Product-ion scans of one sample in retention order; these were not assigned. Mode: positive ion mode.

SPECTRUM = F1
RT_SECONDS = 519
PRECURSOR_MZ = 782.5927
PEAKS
(184.070 62)
(184.886 25)
(522.370 21)
(611.226 25)
(780.577 26)
(782.592 999)

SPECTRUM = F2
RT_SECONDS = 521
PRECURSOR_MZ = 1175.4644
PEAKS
(587.228 999)
(588.232 454)
(589.244 757)
(590.251 270)
(591.255 53)

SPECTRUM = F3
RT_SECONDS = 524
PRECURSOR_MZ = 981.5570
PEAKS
(543.289 6)
(679.337 68)
(680.331 29)
(681.341 8)
(705.346 32)
(706.341 16)
(819.502 7)
(981.555 999)

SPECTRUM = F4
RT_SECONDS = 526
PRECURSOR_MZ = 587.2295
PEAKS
(184.888 58)
(242.849 38)
(346.793 37)
(455.235 48)
(481.199 40)
(482.205 42)
(483.217 200)
(484.224 128)
(485.226 114)
(486.237 64)
(496.186 36)
(500.217 53)
(511.214 250)
(512.218 60)
(513.223 54)
(514.229 65)
(527.203 89)
(528.215 74)
(529.222 102)
(543.238 161)
(544.241 79)
(545.255 99)
(546.256 67)
(587.228 999)

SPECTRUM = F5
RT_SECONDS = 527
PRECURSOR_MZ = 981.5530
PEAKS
(651.499 41)
(679.328 89)
(680.334 31)
(705.341 30)
(981.554 999)

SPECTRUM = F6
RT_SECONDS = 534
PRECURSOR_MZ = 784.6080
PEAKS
(144.104 13)
(184.073 28)
(480.366 16)
(498.379 10)
(504.372 7)
(505.376 5)
(522.380 15)
(523.376 6)
(678.524 14)
(679.526 7)
(782.596 68)
(784.609 999)

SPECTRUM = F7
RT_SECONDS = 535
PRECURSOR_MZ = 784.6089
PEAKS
(100.113 10)
(144.104 11)
(184.073 22)
(480.368 15)
(498.374 11)
(505.373 6)
(522.381 22)
(523.383 7)
(678.514 10)
(782.591 42)
(784.609 999)

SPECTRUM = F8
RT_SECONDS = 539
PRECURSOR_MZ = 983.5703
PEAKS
(681.342 92)
(682.344 52)
(703.521 16)
(705.342 25)
(981.559 30)
(983.570 999)

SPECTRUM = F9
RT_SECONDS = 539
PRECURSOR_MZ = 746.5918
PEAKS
(184.073 111)
(664.048 53)
(746.593 999)

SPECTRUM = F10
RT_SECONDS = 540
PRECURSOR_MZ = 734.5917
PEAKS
(100.114 13)
(144.104 24)
(200.131 7)
(218.135 7)
(428.335 10)
(446.350 27)
(456.367 7)
(472.361 8)
(474.375 8)
(478.352 12)
(506.385 7)
(522.383 11)
(524.395 11)
(628.503 12)
(732.577 395)
(734.593 999)

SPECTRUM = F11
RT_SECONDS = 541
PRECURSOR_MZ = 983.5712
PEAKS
(519.303 16)
(681.347 91)
(682.355 21)
(703.516 17)
(705.340 35)
(981.570 29)
(983.571 999)

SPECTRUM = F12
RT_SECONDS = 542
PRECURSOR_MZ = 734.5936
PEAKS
(100.113 7)
(144.101 8)
(184.074 7)
(185.077 5)
(428.333 5)
(446.346 12)
(447.351 8)
(474.382 10)
(478.346 6)
(504.373 7)
(524.389 6)
(732.577 236)
(734.594 999)

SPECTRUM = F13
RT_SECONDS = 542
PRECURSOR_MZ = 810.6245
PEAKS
(144.103 12)
(184.073 150)
(185.075 8)
(504.370 18)
(505.366 12)
(506.380 15)
(522.379 29)
(523.382 13)
(524.387 9)
(703.537 8)
(704.531 16)
(705.531 7)
(808.608 723)
(810.624 999)

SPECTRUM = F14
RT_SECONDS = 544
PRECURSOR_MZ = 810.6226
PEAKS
(100.113 7)
(125.000 5)
(144.103 15)
(184.073 147)
(185.076 9)
(200.128 8)
(504.370 26)
(505.372 9)
(506.381 10)
(522.379 32)
(523.375 8)
(524.397 12)
(704.533 14)
(808.609 493)
(810.624 999)

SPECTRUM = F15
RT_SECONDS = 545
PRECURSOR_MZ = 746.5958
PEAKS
(90.978 48)
(184.077 67)
(184.885 48)
(284.815 47)
(446.713 50)
(641.524 58)
(746.592 999)

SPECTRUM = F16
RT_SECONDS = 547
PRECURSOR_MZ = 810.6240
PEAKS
(144.103 12)
(184.074 131)
(185.076 8)
(504.371 21)
(505.368 8)
(506.386 16)
(507.388 8)
(522.379 31)
(523.388 11)
(524.393 10)
(704.537 5)
(808.608 314)
(810.624 999)

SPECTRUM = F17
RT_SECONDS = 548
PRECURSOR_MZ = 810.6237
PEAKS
(100.113 8)
(144.101 7)
(184.073 130)
(184.891 5)
(504.370 19)
(505.380 8)
(506.388 11)
(522.378 35)
(523.378 5)
(524.394 11)
(704.536 10)
(808.610 255)
(810.625 999)

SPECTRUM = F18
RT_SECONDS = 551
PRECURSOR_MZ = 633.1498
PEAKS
(184.891 36)
(299.063 26)
(346.793 22)
(357.079 21)
(633.150 999)

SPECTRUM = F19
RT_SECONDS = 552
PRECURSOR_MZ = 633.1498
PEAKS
(355.071 28)
(358.065 28)
(633.151 999)

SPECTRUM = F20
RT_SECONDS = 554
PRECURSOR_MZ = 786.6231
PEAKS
(162.113 5)
(184.072 17)
(482.382 10)
(500.396 8)
(504.368 11)
(522.378 19)
(679.527 15)
(680.531 63)
(681.538 21)
(724.526 6)
(784.608 156)
(786.625 999)

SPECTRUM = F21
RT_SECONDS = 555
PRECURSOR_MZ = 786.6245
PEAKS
(100.112 6)
(184.074 10)
(482.383 14)
(500.396 11)
(504.371 9)
(522.381 19)
(679.532 9)
(680.531 27)
(681.532 8)
(784.609 85)
(786.624 999)

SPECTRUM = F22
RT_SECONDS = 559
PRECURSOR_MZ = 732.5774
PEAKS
(144.103 40)
(446.348 50)
(456.365 81)
(474.376 119)
(475.383 48)
(480.372 72)
(481.368 55)
(498.379 96)
(627.510 53)
(629.511 999)
(630.516 479)
(631.525 86)
(673.517 63)
(674.498 74)
(732.576 430)

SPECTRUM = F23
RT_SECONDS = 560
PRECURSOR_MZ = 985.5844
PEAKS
(679.529 17)
(680.534 13)
(681.351 56)
(682.348 25)
(683.349 9)
(707.358 23)
(708.372 14)
(823.533 13)
(983.566 10)
(985.586 999)

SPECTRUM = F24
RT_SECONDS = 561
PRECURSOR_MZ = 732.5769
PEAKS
(100.113 71)
(144.104 75)
(184.891 54)
(353.303 46)
(456.367 157)
(472.362 64)
(474.382 150)
(475.392 45)
(480.372 134)
(498.384 148)
(499.381 43)
(629.512 999)
(630.514 392)
(631.524 53)
(673.503 73)
(732.578 356)

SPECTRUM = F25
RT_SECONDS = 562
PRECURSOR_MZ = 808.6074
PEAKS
(184.073 348)
(379.324 50)
(401.305 45)
(504.369 51)
(522.377 85)
(705.544 999)
(706.544 418)
(707.547 119)
(749.530 76)
(750.530 63)
(808.609 893)

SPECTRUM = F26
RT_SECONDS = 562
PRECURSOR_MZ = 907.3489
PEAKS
(515.202 8)
(679.529 11)
(736.614 79)
(737.611 50)
(738.608 12)
(907.349 999)

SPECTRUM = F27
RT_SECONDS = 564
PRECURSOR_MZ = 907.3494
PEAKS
(216.925 13)
(736.612 154)
(737.615 96)
(738.614 14)
(820.496 14)
(907.351 999)

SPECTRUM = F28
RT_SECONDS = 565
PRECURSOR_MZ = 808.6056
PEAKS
(144.104 52)
(184.074 717)
(216.919 54)
(379.322 69)
(504.369 54)
(522.382 61)
(705.543 962)
(706.546 672)
(707.555 134)
(749.537 158)
(808.608 999)

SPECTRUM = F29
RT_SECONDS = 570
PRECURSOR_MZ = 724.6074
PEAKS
(226.950 36)
(722.592 72)
(724.609 999)

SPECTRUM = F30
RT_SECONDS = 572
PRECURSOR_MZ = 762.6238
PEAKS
(456.367 17)
(474.382 33)
(475.382 9)
(504.367 10)
(656.532 27)
(759.595 9)
(760.608 887)
(762.622 999)

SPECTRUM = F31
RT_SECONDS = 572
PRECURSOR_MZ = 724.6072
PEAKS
(158.964 30)
(226.949 31)
(282.825 31)
(284.811 44)
(722.599 50)
(724.609 999)

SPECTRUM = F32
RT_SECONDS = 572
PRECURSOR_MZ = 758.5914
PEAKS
(100.110 46)
(144.102 130)
(184.072 51)
(184.890 48)
(200.126 52)
(216.924 77)
(226.952 47)
(284.813 53)
(456.371 147)
(457.368 51)
(474.378 322)
(475.385 61)
(504.370 126)
(506.384 83)
(522.380 148)
(523.385 88)
(524.389 60)
(655.528 999)
(656.531 366)
(657.539 60)
(699.521 57)
(700.525 77)
(758.590 321)

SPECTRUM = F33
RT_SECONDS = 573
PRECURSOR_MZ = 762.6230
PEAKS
(100.114 8)
(456.371 12)
(474.380 38)
(504.365 10)
(506.381 10)
(522.380 9)
(656.529 24)
(760.609 738)
(762.625 999)

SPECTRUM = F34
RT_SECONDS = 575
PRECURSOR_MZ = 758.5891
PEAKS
(80.949 64)
(97.064 55)
(144.102 96)
(184.071 58)
(184.888 51)
(216.924 66)
(226.952 71)
(284.817 49)
(353.304 83)
(456.368 297)
(457.364 51)
(474.379 343)
(475.382 94)
(504.369 125)
(506.376 55)
(522.372 187)
(523.393 81)
(524.394 77)
(655.527 999)
(656.532 501)
(657.539 103)
(699.515 104)
(700.534 55)
(758.592 330)

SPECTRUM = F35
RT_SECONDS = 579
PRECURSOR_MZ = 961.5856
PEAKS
(659.360 49)
(705.344 29)
(795.504 15)
(821.518 117)
(822.523 110)
(823.524 22)
(961.587 999)

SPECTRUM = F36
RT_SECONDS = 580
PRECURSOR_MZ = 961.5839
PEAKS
(216.922 58)
(659.366 89)
(660.373 34)
(705.344 29)
(821.518 159)
(822.523 114)
(823.510 36)
(961.584 999)

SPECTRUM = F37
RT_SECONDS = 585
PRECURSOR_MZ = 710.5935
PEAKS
(200.950 23)
(352.812 20)
(454.354 22)
(474.375 17)
(707.171 277)
(708.168 399)
(708.574 43)
(710.594 999)

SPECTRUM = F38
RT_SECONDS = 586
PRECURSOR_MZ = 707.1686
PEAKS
(184.071 20)
(200.952 35)
(216.924 18)
(218.922 17)
(223.067 18)
(285.012 16)
(357.070 24)
(372.111 17)
(373.108 23)
(378.821 15)
(474.379 18)
(707.170 999)

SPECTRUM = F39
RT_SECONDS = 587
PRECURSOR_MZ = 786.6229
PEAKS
(184.073 121)
(284.815 27)
(643.482 32)
(645.492 57)
(680.523 37)
(681.542 227)
(682.545 104)
(725.523 25)
(784.604 160)
(786.622 999)

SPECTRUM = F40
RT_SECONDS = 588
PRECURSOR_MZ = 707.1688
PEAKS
(184.887 18)
(200.951 15)
(284.811 24)
(342.770 16)
(357.073 16)
(707.170 999)

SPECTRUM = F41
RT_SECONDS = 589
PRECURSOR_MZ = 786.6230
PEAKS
(184.074 113)
(216.922 44)
(226.949 31)
(284.815 72)
(320.863 34)
(342.776 42)
(483.380 29)
(522.379 56)
(645.484 49)
(680.527 54)
(681.540 167)
(682.547 75)
(683.569 34)
(684.563 29)
(741.466 29)
(784.604 121)
(786.628 999)

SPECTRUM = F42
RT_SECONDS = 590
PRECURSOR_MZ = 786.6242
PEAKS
(184.073 43)
(216.925 49)
(226.953 36)
(482.382 32)
(681.541 100)
(682.545 85)
(683.564 36)
(725.543 32)
(783.599 38)
(784.607 106)
(786.624 999)

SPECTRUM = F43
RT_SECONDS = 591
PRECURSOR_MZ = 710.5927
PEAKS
(182.895 24)
(184.886 34)
(200.955 54)
(226.949 23)
(284.811 24)
(707.169 74)
(708.165 134)
(708.587 65)
(710.595 999)

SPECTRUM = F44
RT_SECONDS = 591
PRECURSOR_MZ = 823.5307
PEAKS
(184.074 38)
(184.888 19)
(216.921 22)
(287.238 18)
(335.263 20)
(519.294 100)
(520.304 37)
(545.308 114)
(546.316 15)
(547.317 19)
(657.542 63)
(658.538 18)
(760.618 14)
(821.458 15)
(821.516 72)
(823.533 999)

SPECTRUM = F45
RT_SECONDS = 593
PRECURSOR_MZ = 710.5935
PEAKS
(200.952 66)
(216.922 30)
(226.948 34)
(446.730 28)
(707.162 46)
(708.169 63)
(708.574 62)
(710.594 999)

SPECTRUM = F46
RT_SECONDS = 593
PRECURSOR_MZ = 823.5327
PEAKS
(184.075 41)
(216.923 62)
(226.949 47)
(284.822 55)
(335.257 43)
(370.793 34)
(519.291 93)
(545.317 86)
(546.315 48)
(657.540 96)
(658.550 54)
(821.518 47)
(823.533 999)

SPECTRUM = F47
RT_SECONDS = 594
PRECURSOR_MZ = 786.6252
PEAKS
(184.075 126)
(216.925 100)
(218.917 37)
(226.951 91)
(285.810 41)
(446.726 41)
(680.536 52)
(681.537 123)
(682.547 37)
(683.562 70)
(684.569 34)
(784.616 147)
(786.625 999)

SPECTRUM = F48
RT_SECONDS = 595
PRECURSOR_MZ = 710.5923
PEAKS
(200.953 87)
(216.924 47)
(226.950 27)
(310.843 41)
(707.165 65)
(708.164 62)
(708.578 42)
(710.595 999)

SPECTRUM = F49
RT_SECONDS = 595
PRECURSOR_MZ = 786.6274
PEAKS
(80.949 45)
(93.071 57)
(184.072 71)
(216.924 113)
(284.814 76)
(681.543 131)
(682.545 80)
(683.553 139)
(784.603 154)
(786.625 999)

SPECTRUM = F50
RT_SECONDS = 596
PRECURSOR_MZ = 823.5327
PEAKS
(91.040 7)
(135.118 6)
(161.135 8)
(184.075 7)
(185.042 6)
(187.148 9)
(218.916 9)
(226.946 7)
(243.083 8)
(261.225 5)
(284.817 5)
(335.260 14)
(361.275 9)
(497.323 8)
(504.674 5)
(517.281 12)
(519.293 164)
(520.298 54)
(521.308 32)
(522.310 6)
(543.299 6)
(545.306 72)
(546.314 32)
(657.542 23)
(823.533 999)

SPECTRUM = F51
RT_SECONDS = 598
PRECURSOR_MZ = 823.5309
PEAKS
(133.100 7)
(145.049 11)
(147.120 6)
(185.040 7)
(216.923 12)
(226.950 6)
(243.936 6)
(335.258 10)
(337.266 6)
(497.313 6)
(517.275 11)
(519.294 137)
(520.297 51)
(521.307 49)
(522.308 14)
(543.295 18)
(544.296 7)
(545.308 64)
(546.316 24)
(547.314 9)
(657.548 26)
(658.549 6)
(661.485 6)
(823.532 999)

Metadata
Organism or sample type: Kyphosus hawaiiensis
MS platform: maXis
Preparation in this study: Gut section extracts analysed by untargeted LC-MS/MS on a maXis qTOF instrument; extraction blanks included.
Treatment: Sargassum diet
Material: stomach
Setting: farmed
Dataset: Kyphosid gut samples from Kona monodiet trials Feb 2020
